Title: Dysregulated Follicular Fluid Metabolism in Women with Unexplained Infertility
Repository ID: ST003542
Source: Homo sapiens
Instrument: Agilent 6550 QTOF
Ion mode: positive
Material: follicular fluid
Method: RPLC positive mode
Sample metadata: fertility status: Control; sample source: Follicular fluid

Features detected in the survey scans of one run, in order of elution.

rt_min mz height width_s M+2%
11.66 692.694 1.2e4 21 14
11.74 779.783 8.3e2 15 -
11.78 645.553 8.3e2 20 -
11.78 536.430 6.8e2 27 -
11.87 820.611 1.4e4 39 -
11.87 367.331 8.4e3 22 -
11.87 870.744 2.9e3 17 -
11.87 664.594 1.3e3 15 -
11.87 647.567 1.2e3 26 -
11.87 756.579 1.2e3 28 -
11.87 716.623 1.2e3 21 -
11.87 844.726 1.1e3 17 -
11.87 519.131 9.9e2 41 -
11.87 446.114 9.8e2 37 -
11.87 844.610 9.6e2 26 -
11.87 365.315 7.5e2 20 -
11.92 848.759 1.9e4 15 -
11.92 577.511 1.9e4 18 12
11.92 601.511 1.4e4 18 -
11.92 783.624 1.4e4 30 -
11.92 718.640 1.3e4 23 23
11.92 771.609 1.3e4 40 -
11.92 720.581 1.3e4 33 11
11.92 857.747 1.3e4 18 -
11.92 666.610 1.2e4 18 12
11.92 924.790 1.2e4 18 -
11.92 855.730 1.1e4 15 -
11.92 575.496 1.0e4 15 -
11.92 718.566 7.7e3 30 -
11.92 896.759 7.5e3 15 -
11.92 671.565 7.1e3 23 -
11.92 690.609 6.6e3 17 -
11.92 846.743 6.0e3 17 -
11.92 551.496 5.2e3 18 -
11.92 818.596 5.1e3 51 -
11.92 922.773 4.4e3 18 -
11.92 886.776 4.4e3 18 -
11.92 862.621 4.3e3 33 -
11.92 846.626 3.6e3 32 -
11.92 695.564 3.5e3 18 -
11.92 862.774 3.4e3 18 -
11.92 599.495 3.1e3 21 -
11.92 692.623 2.9e3 21 -
11.92 673.580 2.8e3 17 -
11.92 680.625 2.6e3 23 -
11.92 912.789 2.5e3 18 -
11.92 549.479 2.2e3 17 -
11.92 161.130 2.1e3 18 -
11.92 445.113 1.8e3 47 -
11.92 371.096 1.7e3 37 -
11.92 948.789 1.7e3 18 -
11.92 105.068 1.6e3 18 -
11.92 649.583 1.6e3 21 -
11.92 243.207 1.5e3 15 -
11.92 147.114 1.5e3 26 -
11.92 910.774 1.3e3 15 -
11.92 859.591 1.3e3 77 -
11.92 742.637 1.2e3 23 -
11.92 257.222 1.2e3 15 -
11.92 920.758 1.1e3 17 -
11.92 825.762 1.1e3 15 -
11.92 669.549 9.0e2 15 -
11.92 447.111 7.0e2 15 -
11.99 848.642 2.0e4 30 -
11.99 850.774 1.7e4 18 23
11.99 694.641 1.6e4 23 16
11.99 603.526 1.1e4 18 17
11.99 888.790 1.1e4 23 -
11.99 861.838 1.0e4 18 19
11.99 890.804 9.4e3 18 25
11.99 952.820 6.0e3 18 -
11.99 883.761 5.9e3 18 -
11.99 882.747 5.6e3 18 -
11.99 916.819 4.9e3 18 -
11.99 950.804 4.3e3 23 -
11.99 914.806 4.1e3 23 -
11.99 907.757 3.9e3 9 42
11.99 872.641 2.9e3 34 -
11.99 864.788 2.8e3 23 -
11.99 976.819 1.1e3 13 -
11.99 779.593 1.0e3 26 -
11.99 978.834 9.4e2 13 -
11.99 189.161 8.5e2 15 -
11.99 115.052 6.9e2 18 -
12.03 864.637 8.1e3 34 -
12.03 954.833 4.0e3 20 -
12.03 918.833 2.6e3 28 -
12.03 856.632 2.5e3 18 -
12.03 753.575 1.2e3 45 -
12.09 874.657 1.2e4 28 -
12.09 355.065 1.2e3 45 -
12.09 414.294 7.3e2 38 -
12.17 807.624 1.9e4 54 -
12.17 833.642 1.4e4 54 -
12.17 866.653 1.3e4 29 -
12.17 900.672 7.6e3 36 -
12.17 781.609 7.2e3 42 -
12.17 892.668 2.9e3 37 -
12.17 898.654 1.8e3 36 -
12.17 429.083 8.9e2 28 -
